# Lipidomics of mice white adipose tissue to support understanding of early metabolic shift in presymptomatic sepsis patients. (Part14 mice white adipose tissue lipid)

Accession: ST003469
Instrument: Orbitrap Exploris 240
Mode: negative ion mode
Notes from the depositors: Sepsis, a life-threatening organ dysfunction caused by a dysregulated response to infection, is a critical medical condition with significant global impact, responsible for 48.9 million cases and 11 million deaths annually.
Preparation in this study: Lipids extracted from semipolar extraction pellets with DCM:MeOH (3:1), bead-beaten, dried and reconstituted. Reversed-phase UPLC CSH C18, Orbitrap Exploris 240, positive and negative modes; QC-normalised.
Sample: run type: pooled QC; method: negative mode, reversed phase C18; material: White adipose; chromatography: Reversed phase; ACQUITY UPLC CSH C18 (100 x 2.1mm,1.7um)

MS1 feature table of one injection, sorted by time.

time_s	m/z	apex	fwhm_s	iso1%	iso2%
276	789.144	3.1e6	4	70	63
276	715.125	8.4e5	5	-	-
276	609.154	5.2e5	6	58	33
276	645.130	4.5e5	7	56	69
276	807.153	3.4e5	5	68	-
276	664.434	3.4e5	5	40	-
276	877.120	5.1e5	5	-	-
276	759.170	4.1e5	7	73	-
276	717.126	3.9e5	4	34	-
277	669.120	3.2e6	7	66	35
277	579.070	2.4e6	12	55	41
278	822.166	5.3e5	7	79	56
278	725.121	9.9e5	8	54	35
278	795.147	7.5e5	8	69	83
278	734.018	7.4e5	7	63	96
278	886.025	5.5e5	5	-	-
278	884.034	4.2e5	5	88	-
279	744.047	1.3e6	8	61	74
279	754.076	6.8e5	8	-	-
280	858.087	3.5e6	7	73	61
280	829.134	1.8e6	7	75	60
280	205.840	3.4e5	11	-	-
281	833.112	4.1e5	3	-	-
282	206.973	1.6e6	13	-	-
282	219.845	5.3e5	12	-	-
282	210.950	4.0e5	12	-	-
282	221.842	3.5e5	11	-	-
282	686.476	3.4e5	5	48	-
283	695.130	6.8e5	2	69	45
283	714.055	5.5e5	2	57	75
283	706.023	4.9e5	3	49	-
283	910.004	4.2e5	3	71	100
284	758.497	1.7e6	5	46	-
284	906.113	4.5e5	3	-	-
284	743.138	3.0e6	5	68	-
284	904.113	1.8e6	4	-	-
284	791.144	1.3e6	3	44	-
284	371.065	3.6e5	3	-	-
285	671.096	2.5e6	5	-	-
285	672.098	1.8e6	5	-	-
285	673.097	1.5e6	6	36	17
285	746.139	1.1e6	4	-	-
285	886.112	4.4e5	2	-	-
285	809.151	4.0e5	2	-	-
286	798.164	2.2e6	7	58	-
286	822.115	1.6e6	5	-	-
286	942.067	8.4e5	6	-	-
286	944.065	7.0e5	13	-	-
286	838.177	5.4e5	6	-	-
287	804.100	3.5e6	6	78	43
287	804.118	3.1e6	6	76	33
287	828.195	2.6e6	5	-	-
287	298.047	2.1e6	6	-	-
287	821.186	2.0e6	10	-	-
287	783.188	1.9e6	5	43	35
287	821.115	1.8e6	5	-	-
287	823.115	1.5e6	5	42	-
287	391.091	1.2e6	3	-	-
287	227.022	9.6e5	6	-	-
287	897.082	9.4e5	14	-	-
287	919.033	7.9e5	9	-	-
287	881.081	6.0e5	8	-	-
287	508.121	5.7e5	7	-	-
287	505.052	5.4e5	8	-	-
287	804.296	2.8e6	5	-	-
287	581.140	2.1e6	5	-	-
287	243.053	2.0e6	5	-	-
287	203.074	1.6e6	6	-	-
287	857.116	1.6e6	6	59	-
287	920.030	1.5e6	10	72	62
287	582.141	1.4e6	5	51	-
287	201.071	1.1e6	6	-	-
287	200.802	1.0e6	6	-	-
287	227.494	8.9e5	5	-	-
287	201.052	8.7e5	6	-	-
287	847.205	8.4e5	5	-	-
287	200.797	7.6e5	6	-	-
287	848.207	7.5e5	5	-	-
287	373.045	6.4e5	7	-	-
287	201.302	6.4e5	6	-	-
288	690.450	1.5e6	6	40	-
288	299.044	1.4e6	6	-	-
288	823.185	1.0e6	9	-	-
288	849.205	8.1e5	4	-	-
288	847.088	6.2e5	8	-	-
288	299.026	5.3e5	14	-	-
288	925.142	4.9e5	5	-	-
289	820.186	2.7e6	9	-	-
289	909.078	1.8e6	5	67	91
289	955.121	1.2e6	7	-	-
289	507.121	1.1e6	8	-	-
289	505.123	7.0e5	7	-	-
289	871.183	7.0e5	8	-	-
289	901.080	5.2e5	3	-	-
289	886.052	3.7e6	15	52	-
289	918.032	1.5e6	7	-	-
289	953.122	9.9e5	9	91	-
289	839.174	9.4e5	7	-	-
289	859.115	6.5e5	10	66	-
289	581.068	4.7e5	5	-	-
290	822.186	1.7e6	9	-	-
290	713.146	1.6e6	5	72	37
291	876.158	3.1e6	13	67	-
291	759.151	1.5e6	4	76	67
291	670.121	7.6e5	5	-	-
291	1059.096	3.4e5	4	-	-
291	654.302	1.0e6	5	-	-
291	907.060	4.5e5	10	-	-
292	656.068	3.6e5	5	-	-
293	893.155	2.9e6	5	76	71
293	939.161	1.1e6	5	66	63
293	715.124	6.7e5	4	56	54
293	878.159	6.0e5	5	-	-
293	952.095	3.6e5	4	-	-
293	902.114	3.1e6	8	75	-
293	943.068	4.8e5	6	-	-
293	595.101	4.1e5	7	51	-
294	695.129	4.4e5	3	-	-
295	542.442	4.1e5	4	-	-
295	889.055	4.2e5	16	-	-
295	880.058	3.4e5	5	-	-
296	857.130	1.9e6	7	-	-
296	201.071	3.5e5	6	-	-
296	873.008	3.4e5	6	-	-
296	906.062	3.3e5	12	-	-
297	790.050	8.1e5	5	-	-
297	791.046	6.6e5	3	-	-
297	939.093	6.1e5	7	86	-
297	288.937	5.2e5	5	-	-
297	599.060	4.3e5	5	39	-
297	581.049	1.9e6	5	46	41
297	934.067	1.7e6	7	81	61
297	905.978	1.4e6	6	-	-
297	717.105	1.3e6	5	66	52
297	877.114	1.3e6	6	-	-
297	787.147	7.3e5	6	61	-
297	881.035	5.4e5	5	-	-
297	672.025	5.1e5	5	-	-
297	985.050	4.8e5	5	-	-
297	815.139	4.7e5	5	65	-
297	880.042	4.7e5	3	-	-
297	447.064	4.4e5	10	-	-
297	491.000	4.1e5	4	-	-
297	1489.287	4.1e5	5	-	-
297	919.166	3.4e5	7	-	-
298	849.111	2.3e6	4	69	70
298	653.088	1.6e6	6	-	-
298	654.087	1.2e6	5	61	-
298	879.116	8.9e5	7	78	39
298	948.119	6.4e5	5	92	66
298	869.008	6.2e5	7	76	94
298	729.086	6.0e5	8	67	-
298	974.020	5.2e5	5	-	-
298	924.037	3.4e6	7	74	92
298	806.135	1.6e6	7	64	55
298	858.131	1.5e6	7	79	-
298	445.084	5.1e5	11	-	-
298	879.039	5.1e5	8	-	-
298	976.019	4.8e5	5	-	-
298	930.056	4.6e5	6	80	-
298	941.089	4.1e5	7	-	-
298	872.007	3.6e5	7	-	-
299	918.002	2.3e6	7	50	20
299	906.980	1.1e6	5	66	37
299	903.980	1.0e6	5	55	-
299	878.116	9.1e5	7	-	-
299	938.091	8.7e5	7	-	-
299	655.065	8.0e5	5	-	-
299	656.068	6.0e5	4	53	-
300	699.185	1.4e6	5	59	35
300	912.019	4.4e5	6	62	-
300	702.183	3.7e5	4	-	-
300	690.450	3.6e5	4	50	-
300	908.025	4.2e5	5	72	94
301	919.054	3.5e5	4	-	-
302	795.168	1.0e6	6	-	-
302	371.066	8.5e5	6	30	-
302	793.171	6.4e5	3	-	-
302	794.170	6.4e5	5	-	-
302	921.033	4.0e5	7	-	-
304	858.087	1.0e6	9	72	57
304	579.070	7.8e5	11	48	37
304	670.121	7.2e5	10	-	-
304	759.171	3.5e5	10	-	-
304	848.057	1.1e6	9	74	88
304	829.134	5.2e5	9	72	58
306	939.161	5.9e5	6	88	85
307	1007.149	4.7e5	6	94	88
307	935.123	3.4e5	5	50	52
308	893.155	2.1e6	6	85	80
308	917.098	8.3e5	5	64	60
308	929.968	7.2e5	5	65	48
308	839.083	6.9e5	5	54	77
308	927.971	6.5e5	5	62	-
308	938.000	5.7e5	5	72	108
308	731.066	3.7e5	5	73	48
308	866.104	3.5e5	5	58	63
308	849.110	2.8e6	5	76	67
308	727.109	1.3e6	10	-	-
308	1067.115	4.7e5	6	85	105
308	922.080	4.4e5	11	72	-
308	1079.984	4.3e5	7	79	65
308	860.131	3.9e5	10	69	28
309	666.450	2.6e6	5	43	11
309	817.157	2.3e6	6	-	-
309	818.158	1.9e6	5	76	38
309	1000.129	1.9e6	5	89	51
309	728.109	1.8e6	7	62	50
309	1090.015	5.0e5	6	56	44
309	991.097	4.8e5	5	63	46
309	1088.017	3.7e5	6	86	-
309	1077.985	3.3e5	5	78	-
310	999.129	1.8e6	5	-	-
310	669.120	1.1e6	10	-	-
310	655.065	7.5e5	8	-	-
310	235.926	4.3e5	21	-	-
310	863.071	4.3e5	6	70	82
310	219.845	3.8e5	17	-	-
310	989.099	3.6e5	6	90	-
310	653.180	2.4e6	5	56	35
310	745.119	2.0e6	7	-	-
310	788.073	1.8e6	5	68	77
310	746.116	1.7e6	7	69	32
310	769.146	1.2e6	5	64	50
310	371.066	9.9e5	12	-	-
310	778.044	9.0e5	5	52	91
310	689.156	8.8e5	5	63	70
310	767.172	6.8e5	5	51	-
310	656.066	6.1e5	8	-	-
310	657.065	5.1e5	8	34	-
310	699.185	4.7e5	5	59	-
310	716.175	4.5e5	5	60	49
310	782.040	4.5e5	5	47	-
310	609.135	4.3e5	5	63	39
310	693.997	4.2e5	9	63	-
311	461.116	1.8e6	8	39	27
311	708.021	1.2e6	8	44	20
311	667.135	1.1e6	8	55	-
311	798.102	9.9e5	5	57	52
311	764.037	7.3e5	8	56	67
311	792.073	6.2e5	5	45	27
311	799.141	5.2e5	10	-	-
311	623.168	4.7e5	6	63	38
312	704.026	3.3e6	8	49	89
312	738.135	1.3e6	7	59	46
312	579.161	1.0e6	6	57	35
312	695.995	5.3e5	8	56	47
312	662.084	5.1e5	6	-	-
312	774.066	5.0e5	7	71	49
312	533.156	4.7e5	6	55	31
312	808.036	4.2e5	10	69	-
312	712.059	3.5e5	8	-	-
312	924.053	1.1e6	7	79	107
312	818.066	7.1e5	8	66	85
312	905.978	5.0e5	5	60	-
312	800.142	4.8e5	7	66	-
312	810.035	4.6e5	9	61	49
312	732.175	4.2e5	8	-	-
312	210.950	3.6e5	16	-	-
312	798.528	3.4e5	7	48	-
313	793.137	2.0e6	5	34	-
313	914.009	1.1e6	5	65	110
313	949.162	4.7e5	8	80	70
313	871.143	3.9e5	7	71	-
313	881.518	7.9e5	5	51	20
313	934.082	7.5e5	7	86	76
313	1006.125	4.5e5	6	71	70
314	998.094	1.0e6	5	44	32
314	996.096	8.7e5	6	87	-
314	977.170	5.6e5	5	79	74
314	932.105	4.4e5	11	65	-
316	840.008	1.1e6	3	-	-
316	829.114	7.1e5	3	-	-
316	774.037	6.4e5	3	-	-
316	848.040	5.6e5	3	73	104
316	842.004	5.4e5	3	-	-
316	829.981	4.0e5	3	-	-
316	780.518	3.7e5	5	-	-
317	716.466	1.7e6	7	55	14
317	838.012	1.1e6	3	-	-
317	755.114	1.1e6	3	65	36
317	839.011	9.7e5	3	-	-
317	784.067	4.3e5	3	61	-
317	595.100	8.1e5	7	-	-
319	810.132	1.8e6	8	-	-
319	863.103	1.6e6	8	43	-
319	815.141	1.3e6	8	80	61
319	831.111	1.0e6	10	-	-
319	876.037	8.9e5	8	-	-
319	895.010	6.3e5	6	-	-
319	811.128	3.3e6	6	51	46
319	654.087	2.8e6	5	64	32
319	849.110	8.4e5	5	-	-
319	1013.086	7.1e5	5	-	-
319	837.031	5.9e5	7	-	-
319	930.013	5.7e5	6	-	-
319	827.093	5.4e5	3	-	-
319	227.497	4.1e5	7	-	-
319	851.108	4.0e5	8	-	-
320	833.034	1.7e6	8	80	86
320	884.026	8.5e5	5	-	-
320	203.074	7.8e5	7	-	-
320	828.096	5.9e5	5	80	-
320	938.041	5.1e5	7	-	-
320	227.492	5.0e5	5	-	-
320	841.032	4.4e5	4	-	-
320	1015.088	4.3e5	6	-	-
320	717.108	4.0e5	5	-	-
321	809.134	3.3e6	8	-	-
321	203.087	2.1e6	7	-	-
321	891.009	9.2e5	7	59	105
321	867.008	7.9e5	7	-	-
321	804.119	7.6e5	6	-	-
321	802.122	7.5e5	8	-	-
321	803.120	6.5e5	7	-	-
321	201.071	5.5e5	7	-	-
321	928.012	5.1e5	6	-	-
321	593.123	4.3e5	9	-	-
321	310.931	4.0e5	4	-	-
321	780.069	3.5e5	5	-	-
321	785.113	1.0e6	8	-	-
321	866.008	8.0e5	7	-	-
321	877.037	7.6e5	8	-	-
321	940.041	4.6e5	6	-	-
322	862.105	3.0e6	8	-	-
323	745.551	5.7e5	5	37	-
323	808.036	5.1e5	4	64	-
324	848.544	5.2e5	7	45	-
324	799.139	4.7e5	14	-	-
324	819.068	3.9e5	5	-	-
324	811.037	3.9e5	7	-	-
324	801.139	3.4e5	5	-	-
325	924.057	1.2e6	7	69	91
325	935.081	6.4e5	5	85	41
325	906.131	3.7e5	6	81	60
325	934.081	6.5e5	7	-	-
326	729.178	3.0e6	15	68	48
326	949.160	4.9e5	7	70	71
326	871.144	3.7e5	6	60	-
326	928.056	3.5e5	7	-	-
327	655.066	1.5e6	5	48	47
327	1441.301	1.2e6	6	71	55
327	785.179	7.0e5	7	67	66
327	856.180	5.3e5	6	-	-
327	728.108	4.7e5	6	70	37
327	830.102	3.9e5	10	-	-
327	1020.018	2.6e6	7	65	52
327	1038.078	1.0e6	7	68	71
327	727.108	6.3e5	6	-	-
327	828.060	5.7e5	8	-	-
327	857.181	4.9e5	6	54	-
327	898.559	3.7e5	6	49	-
327	953.209	3.7e5	5	79	68
327	874.051	3.4e5	7	66	-
328	875.146	3.2e6	5	79	63
328	842.128	3.0e6	7	63	45
328	929.132	2.7e6	7	85	108
328	1028.049	2.5e6	7	85	107
328	1007.148	2.5e6	7	90	88
328	956.152	2.3e6	7	88	79
328	939.160	2.3e6	5	81	71
328	814.040	2.1e6	8	55	55
328	1018.020	1.9e6	7	78	-
328	371.066	1.5e6	5	28	19
328	817.167	1.1e6	7	-	-
328	741.213	1.0e6	6	67	-
328	1438.302	1.0e6	6	106	-
328	1448.331	7.8e5	5	122	-
328	818.160	7.4e5	5	60	-
328	299.043	5.1e5	5	22	-
328	835.165	4.9e5	6	60	81
328	1430.273	4.9e5	6	77	79
328	445.084	4.8e5	15	34	30
328	240.059	4.8e5	14	-	-
328	794.170	4.3e5	6	-	-
328	983.050	3.7e5	7	94	98
329	849.111	1.7e6	6	76	71
329	812.041	1.5e6	8	-	-
329	882.054	8.1e5	5	70	-
329	298.047	7.2e5	6	-	-
329	224.028	7.0e5	5	-	-
329	225.025	5.1e5	7	-	-
329	795.166	5.1e5	5	46	-
329	462.116	4.5e5	7	-	-
329	846.154	4.3e5	8	80	79
329	544.458	3.8e5	5	41	-
329	507.121	3.7e5	14	-	-
329	1420.378	3.7e5	6	116	81
329	827.066	1.1e6	8	-	-
329	793.170	4.2e5	6	-	-
329	704.466	3.9e5	6	47	-
332	884.054	1.2e6	28	-	-
332	810.036	5.7e5	12	-	-
332	818.069	5.3e5	6	68	97
332	800.141	3.8e5	8	-	-
332	886.051	7.9e5	9	-	-
334	953.123	1.8e6	18	89	90
334	831.112	4.9e5	7	-	-
335	833.035	1.2e6	6	67	91
335	653.087	8.3e5	5	66	54
